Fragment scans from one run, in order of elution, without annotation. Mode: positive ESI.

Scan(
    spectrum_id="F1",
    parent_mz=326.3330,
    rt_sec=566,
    MZ=[243.885,245.881,284.295,217.883,244.889,247.876,215.882,202.857,244.877],
    abundance=[1.00,0.38,0.14,0.11,0.09,0.07,0.06,0.05,0.05]
)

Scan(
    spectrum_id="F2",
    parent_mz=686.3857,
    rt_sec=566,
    MZ=[391.325,543.403,341.019,543.369,265.184,401.188,314.128,557.389,559.425,490.943,624.388,538.253,521.410,292.245,395.378,537.483,539.237,476.722,181.089,474.411,312.281,377.267],
    abundance=[1.00,0.73,0.69,0.69,0.56,0.54,0.51,0.51,0.49,0.47,0.47,0.46,0.44,0.43,0.40,0.40,0.40,0.39,0.37,0.37,0.36,0.36]
)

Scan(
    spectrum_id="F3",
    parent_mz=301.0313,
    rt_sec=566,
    MZ=[185.125,262.181,183.114,286.236,242.116,212.241,245.093,258.981,263.157,266.997,256.179,260.128,182.122,216.145,175.034,282.274],
    abundance=[1.00,0.52,0.33,0.25,0.24,0.23,0.19,0.18,0.18,0.18,0.17,0.17,0.16,0.16,0.14,0.14]
)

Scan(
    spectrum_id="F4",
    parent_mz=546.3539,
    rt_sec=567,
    MZ=[419.275,419.259,281.155,321.126,362.195,447.377,397.281,163.146,509.292,491.928,161.099,431.314,295.265,398.063,227.036,503.230,505.348,283.160,303.254,380.277,522.117,311.298],
    abundance=[1.00,0.39,0.34,0.16,0.11,0.10,0.09,0.09,0.09,0.08,0.08,0.08,0.07,0.07,0.07,0.07,0.07,0.07,0.07,0.07,0.07,0.06]
)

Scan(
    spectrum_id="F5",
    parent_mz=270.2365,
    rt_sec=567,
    MZ=[158.150,230.247,238.048,229.882,231.243,228.221,158.161,265.150,192.015,232.162,186.113,228.233,256.000,173.056,189.167,212.082,261.026],
    abundance=[1.00,0.60,0.27,0.24,0.23,0.20,0.15,0.15,0.13,0.12,0.11,0.11,0.10,0.10,0.09,0.09,0.09]
)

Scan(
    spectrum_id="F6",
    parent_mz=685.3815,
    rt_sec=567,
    MZ=[377.083,367.352,341.012,283.263,207.035,387.709,225.129,639.534,342.031,643.918,303.203,543.395,434.330,667.361,499.163,343.027,382.330,673.304,179.125,208.886,296.109,430.099],
    abundance=[1.00,0.84,0.75,0.66,0.59,0.59,0.56,0.56,0.53,0.52,0.50,0.48,0.47,0.47,0.45,0.44,0.44,0.42,0.41,0.41,0.39,0.38]
)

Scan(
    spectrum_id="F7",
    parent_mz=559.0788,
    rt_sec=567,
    MZ=[157.089,445.120,281.310,281.294,433.288,522.390,282.289,472.996,357.056,499.418,359.180,425.293,475.054,188.968,268.998,359.080,437.722,523.431,179.107,310.310,427.405],
    abundance=[1.00,0.88,0.85,0.65,0.57,0.52,0.51,0.51,0.49,0.49,0.45,0.45,0.44,0.40,0.40,0.40,0.39,0.39,0.37,0.37,0.37]
)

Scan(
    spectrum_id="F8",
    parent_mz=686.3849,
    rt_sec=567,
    MZ=[543.394,551.487,410.346,261.149,651.348,404.216,432.103,517.474,633.921,221.070,269.260,645.608,221.083,463.301,495.456,672.178,397.992,670.671,502.200,209.018,405.221,686.390],
    abundance=[1.00,0.79,0.53,0.51,0.49,0.48,0.48,0.44,0.44,0.41,0.40,0.39,0.37,0.37,0.36,0.35,0.34,0.33,0.32,0.31,0.30,0.28]
)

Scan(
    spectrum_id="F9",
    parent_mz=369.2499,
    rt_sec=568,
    MZ=[161.133,243.212,259.240,369.255,175.145,355.079,215.183,267.003,189.165,151.147,191.181,221.219,229.194,257.228,273.262,355.065,324.329,287.268,238.978,218.198,287.279,166.169],
    abundance=[1.00,0.49,0.46,0.40,0.39,0.39,0.33,0.33,0.29,0.28,0.27,0.26,0.25,0.22,0.22,0.21,0.19,0.18,0.18,0.16,0.16,0.15]
)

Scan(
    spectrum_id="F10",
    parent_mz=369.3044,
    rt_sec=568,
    MZ=[161.134,243.211,233.230,175.148,287.270,229.196,219.214,355.069,203.173,217.195,201.166,259.237,207.212,244.213,267.003,163.146,215.179,189.165,257.232,259.250,165.159,226.215],
    abundance=[1.00,0.72,0.68,0.65,0.56,0.52,0.45,0.45,0.44,0.38,0.37,0.34,0.31,0.31,0.27,0.27,0.25,0.25,0.23,0.22,0.21,0.21]
)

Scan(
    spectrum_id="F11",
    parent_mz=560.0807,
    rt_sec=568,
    MZ=[281.294,433.293,395.216,420.344,389.220,239.236,330.365,433.271,282.287,449.302,405.257,445.299,519.252,454.211,548.255,345.180,167.035,254.170,382.702],
    abundance=[1.00,0.54,0.39,0.32,0.32,0.30,0.29,0.29,0.28,0.27,0.27,0.27,0.25,0.25,0.25,0.24,0.23,0.23,0.23]
)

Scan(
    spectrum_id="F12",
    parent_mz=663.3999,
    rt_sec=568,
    MZ=[495.261,551.332,495.280,496.270,552.335,439.207,607.386,283.260,608.394,295.153,497.268,625.252,264.267,663.400,383.139,440.206,370.437,622.393,609.396,628.608,383.155,382.337],
    abundance=[1.00,0.78,0.68,0.49,0.24,0.24,0.08,0.06,0.05,0.05,0.04,0.04,0.04,0.04,0.04,0.04,0.03,0.03,0.03,0.03,0.03,0.03]
)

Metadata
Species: Zostera marina
Study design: Eelgrass (Zostera marina) leaf surface and whole tissue metabolites were compared across extraction methods by LC-MS/MS to understand chemical defence against epiphytic yeasts. Surface extracts were obtained by C18 adsorption or isopropanol dipping, and whole leaf extracts by methanol extraction before and after surface removal.
Preparation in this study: Extracts dissolved in MeOH:water 1:1 at 1 mg/mL, 1 uL injected on Acquity UPLC HSS T3 C18 column, water/acetonitrile formic acid gradient, Xevo G2-XS QTOF, DDA MS/MS.
Method: UPLC-QTOF DDA MS/MS, 1 uL injection
Material: leaf
Extract: leaf surface, C18 solid-phase adsorption, methanol elution
Dataset: Zostera 171106 CDWpeak 150-1200mz
Keywords: seagrass
